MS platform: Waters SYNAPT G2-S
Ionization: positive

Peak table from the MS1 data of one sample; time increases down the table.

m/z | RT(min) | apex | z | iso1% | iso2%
97.968 | 17.36 | 2.3e2 | - | - | -
411.522 | 17.36 | 2.2e2 | - | - | -
410.021 | 17.36 | 3.0e2 | - | - | -
115.957 | 17.37 | 3.3e2 | - | - | -
136.060 | 17.37 | 2.6e2 | - | - | -
411.516 | 17.38 | 4.0e2 | - | - | -
459.591 | 17.38 | 3.2e2 | - | - | -
230.244 | 17.38 | 2.6e2 | - | - | -
126.971 | 17.38 | 2.5e2 | - | - | -
410.016 | 17.38 | 2.2e2 | - | - | -
244.261 | 17.38 | 2.6e2 | - | - | -
279.091 | 17.41 | 4.9e2 | - | - | -
437.471 | 17.41 | 5.0e2 | - | - | -
139.988 | 17.41 | 3.6e2 | - | - | -
125.986 | 17.41 | 3.2e2 | - | - | -
269.098 | 17.42 | 2.2e2 | - | - | -
396.541 | 17.43 | 4.9e2 | 2 | 27 | -
113.962 | 17.44 | 3.8e2 | - | - | -
230.246 | 17.44 | 2.3e2 | - | - | -
437.972 | 17.45 | 2.2e2 | - | - | -
411.517 | 17.46 | 3.0e2 | - | - | -
821.029 | 17.46 | 2.3e2 | - | - | -
513.237 | 17.47 | 2.3e2 | - | - | -
113.963 | 17.48 | 3.7e2 | - | - | -
136.061 | 17.48 | 3.5e2 | - | - | -
422.993 | 17.48 | 2.8e2 | - | - | -
104.008 | 17.48 | 2.3e2 | - | - | -
411.520 | 17.50 | 2.3e2 | - | - | -
412.016 | 17.52 | 2.9e2 | - | - | -
394.000 | 17.53 | 2.2e2 | - | - | -
396.541 | 17.54 | 5.0e2 | - | - | -
402.011 | 17.54 | 2.6e2 | - | - | -
98.961 | 17.58 | 3.4e2 | - | - | -
115.956 | 17.58 | 2.8e2 | - | - | -
412.011 | 17.59 | 2.8e2 | - | - | -
397.043 | 17.59 | 2.3e2 | - | - | -
126.971 | 17.59 | 2.6e2 | - | - | -
142.964 | 17.59 | 2.4e2 | - | - | -
410.016 | 17.59 | 2.4e2 | - | - | -
113.963 | 17.60 | 3.3e2 | - | - | -
437.973 | 17.60 | 3.7e2 | - | - | -
411.517 | 17.60 | 2.6e2 | - | - | -
410.021 | 17.60 | 2.4e2 | - | - | -
113.963 | 17.62 | 3.0e2 | - | - | -
412.016 | 17.62 | 2.6e2 | - | - | -
139.987 | 17.62 | 2.8e2 | - | - | -
136.061 | 17.63 | 2.8e2 | - | - | -
445.577 | 17.64 | 2.5e2 | - | - | -
97.968 | 17.67 | 2.2e2 | - | - | -
113.963 | 17.68 | 4.1e2 | - | - | -
473.605 | 17.69 | 2.4e2 | - | - | -
513.233 | 17.69 | 2.7e2 | - | - | -
397.041 | 17.69 | 2.5e2 | - | - | -
133.929 | 17.70 | 2.3e2 | - | - | -
410.021 | 17.73 | 3.0e2 | - | - | -
136.060 | 17.73 | 2.3e2 | - | - | -
437.976 | 17.74 | 2.2e2 | - | - | -
422.996 | 17.74 | 2.6e2 | - | - | -
279.091 | 17.75 | 3.0e2 | - | - | -
136.062 | 17.75 | 2.7e2 | - | - | -
125.986 | 17.76 | 2.8e2 | - | - | -
341.088 | 17.77 | 2.4e2 | - | - | -
495.223 | 17.78 | 2.3e2 | - | - | -
136.061 | 17.80 | 2.3e2 | - | - | -
412.010 | 17.80 | 2.2e2 | - | - | -
97.968 | 17.81 | 3.1e2 | - | - | -
411.516 | 17.81 | 2.9e2 | - | - | -
133.927 | 17.81 | 2.2e2 | - | - | -
890.144 | 17.81 | 2.4e2 | - | - | -
230.246 | 17.82 | 2.9e2 | - | - | -
136.060 | 17.83 | 2.3e2 | - | - | -
437.475 | 17.83 | 4.8e2 | - | - | -
115.957 | 17.83 | 2.5e2 | - | - | -
402.010 | 17.83 | 2.1e2 | - | - | -
459.591 | 17.85 | 2.5e2 | - | - | -
445.572 | 17.85 | 2.4e2 | - | - | -
142.966 | 17.86 | 2.3e2 | - | - | -
821.022 | 17.86 | 2.2e2 | - | - | -
98.960 | 17.86 | 3.1e2 | - | - | -
194.115 | 17.86 | 2.3e2 | - | - | -
125.984 | 17.87 | 3.0e2 | - | - | -
422.995 | 17.87 | 2.8e2 | 2 | 26 | -
411.517 | 17.87 | 2.2e2 | - | - | -
891.062 | 17.89 | 2.2e2 | - | - | -
171.147 | 17.89 | 2.7e2 | - | - | -
428.464 | 17.89 | 2.3e2 | - | - | -
279.092 | 17.90 | 4.2e2 | - | - | -
821.017 | 17.90 | 2.8e2 | - | - | -
437.971 | 17.90 | 2.3e2 | - | - | -
422.991 | 17.90 | 2.1e2 | - | - | -
139.986 | 17.90 | 2.7e2 | - | - | -
279.090 | 17.92 | 4.7e2 | - | - | -
136.060 | 17.93 | 3.2e2 | - | - | -
98.961 | 17.94 | 3.1e2 | - | - | -
411.518 | 17.94 | 2.5e2 | 2 | 67 | -
397.041 | 17.95 | 2.2e2 | - | - | -
495.224 | 17.96 | 2.8e2 | - | - | -
459.594 | 17.98 | 2.8e2 | - | - | -
97.968 | 17.99 | 3.1e2 | - | - | -
473.605 | 17.99 | 2.4e2 | - | - | -
125.985 | 18.02 | 2.8e2 | - | - | -
445.577 | 18.03 | 2.7e2 | - | - | -
139.988 | 18.03 | 2.6e2 | - | - | -
412.012 | 18.03 | 2.2e2 | - | - | -
410.018 | 18.04 | 2.7e2 | - | - | -
131.929 | 18.04 | 2.2e2 | - | - | -
821.020 | 18.05 | 2.1e2 | - | - | -
412.015 | 18.06 | 2.5e2 | - | - | -
459.594 | 18.06 | 3.5e2 | - | - | -
495.223 | 18.07 | 2.9e2 | - | - | -
513.233 | 18.08 | 3.3e2 | 1 | 30 | -
136.061 | 18.08 | 2.8e2 | - | - | -
411.517 | 18.08 | 2.8e2 | - | - | -
396.541 | 18.08 | 2.8e2 | - | - | -
422.995 | 18.10 | 3.2e2 | 2 | 50 | -
402.010 | 18.10 | 2.8e2 | - | - | -
279.090 | 18.10 | 3.6e2 | - | - | -
445.576 | 18.10 | 2.2e2 | - | - | -
459.589 | 18.10 | 3.1e2 | - | - | -
411.513 | 18.12 | 2.4e2 | - | - | -
422.992 | 18.13 | 2.1e2 | - | - | -
115.957 | 18.13 | 2.6e2 | - | - | -
139.987 | 18.14 | 2.8e2 | - | - | -
113.962 | 18.14 | 3.5e2 | - | - | -
495.223 | 18.15 | 3.7e2 | - | - | -
422.997 | 18.15 | 2.8e2 | - | - | -
235.166 | 18.15 | 2.2e2 | - | - | -
103.955 | 18.16 | 2.2e2 | - | - | -
125.986 | 18.16 | 2.2e2 | - | - | -
410.018 | 18.17 | 2.2e2 | - | - | -
495.226 | 18.18 | 3.2e2 | - | - | -
115.956 | 18.18 | 2.6e2 | - | - | -
412.011 | 18.18 | 2.5e2 | - | - | -
890.145 | 18.25 | 2.3e2 | - | - | -
100.956 | 18.25 | 2.3e2 | - | - | -
428.035 | 18.25 | 2.2e2 | - | - | -
513.231 | 18.25 | 4.4e2 | 1 | 44 | -
341.088 | 18.25 | 2.4e2 | - | - | -
415.254 | 18.26 | 2.6e2 | - | - | -
455.560 | 18.26 | 2.4e2 | - | - | -
431.561 | 18.26 | 2.9e2 | - | - | -
459.590 | 18.26 | 2.5e2 | 2 | 57 | -
410.020 | 18.27 | 3.8e2 | - | - | -
139.988 | 18.27 | 3.8e2 | - | - | -
126.971 | 18.28 | 2.5e2 | - | - | -
437.972 | 18.28 | 2.5e2 | - | - | -
428.033 | 18.28 | 2.4e2 | - | - | -
412.015 | 18.28 | 3.2e2 | - | - | -
411.523 | 18.29 | 3.6e2 | - | - | -
412.019 | 18.29 | 2.6e2 | - | - | -
139.986 | 18.29 | 3.4e2 | - | - | -
104.007 | 18.29 | 2.5e2 | - | - | -
394.000 | 18.30 | 3.3e2 | - | - | -
171.148 | 18.30 | 3.0e2 | - | - | -
279.089 | 18.30 | 3.0e2 | - | - | -
341.090 | 18.31 | 3.3e2 | - | - | -
131.929 | 18.31 | 2.3e2 | - | - | -
141.957 | 18.31 | 2.4e2 | - | - | -
125.985 | 18.31 | 3.4e2 | - | - | -
133.928 | 18.33 | 2.3e2 | - | - | -
792.071 | 18.33 | 2.2e2 | - | - | -
125.985 | 18.34 | 4.6e2 | - | - | -
136.060 | 18.35 | 3.9e2 | - | - | -
821.020 | 18.35 | 2.6e2 | - | - | -
279.094 | 18.35 | 2.5e2 | - | - | -
513.233 | 18.35 | 4.6e2 | - | - | -
214.915 | 18.36 | 2.3e2 | - | - | -
412.013 | 18.36 | 2.5e2 | - | - | -
496.226 | 18.36 | 2.3e2 | - | - | -
341.092 | 18.37 | 3.2e2 | - | - | -
422.996 | 18.37 | 2.8e2 | - | - | -
495.228 | 18.37 | 3.6e2 | - | - | -
171.147 | 18.37 | 2.6e2 | - | - | -
445.576 | 18.38 | 3.4e2 | 2 | 42 | -
473.605 | 18.38 | 2.5e2 | 2 | 72 | -
127.978 | 18.38 | 2.1e2 | - | - | -
393.999 | 18.38 | 3.5e2 | - | - | -
97.968 | 18.38 | 3.0e2 | - | - | -
455.558 | 18.38 | 2.3e2 | - | - | -
459.591 | 18.39 | 3.2e2 | 2 | 55 | -
104.008 | 18.39 | 2.4e2 | - | - | -
245.148 | 18.40 | 2.7e2 | - | - | -
423.496 | 18.40 | 2.2e2 | - | - | -
402.010 | 18.41 | 2.8e2 | - | - | -
422.992 | 18.41 | 2.8e2 | - | - | -
341.089 | 18.41 | 2.7e2 | - | - | -
136.060 | 18.41 | 3.3e2 | - | - | -
115.957 | 18.41 | 2.5e2 | - | - | -
473.607 | 18.42 | 3.1e2 | - | - | -
394.000 | 18.42 | 2.7e2 | - | - | -
412.017 | 18.42 | 2.6e2 | - | - | -
397.040 | 18.42 | 3.3e2 | - | - | -
98.961 | 18.42 | 3.9e2 | - | - | -
139.987 | 18.42 | 3.2e2 | - | - | -
437.473 | 18.43 | 4.6e2 | - | - | -
410.020 | 18.43 | 4.0e2 | - | - | -
171.147 | 18.43 | 2.6e2 | - | - | -
397.040 | 18.43 | 3.3e2 | - | - | -
411.516 | 18.43 | 3.2e2 | - | - | -
125.985 | 18.43 | 2.5e2 | - | - | -
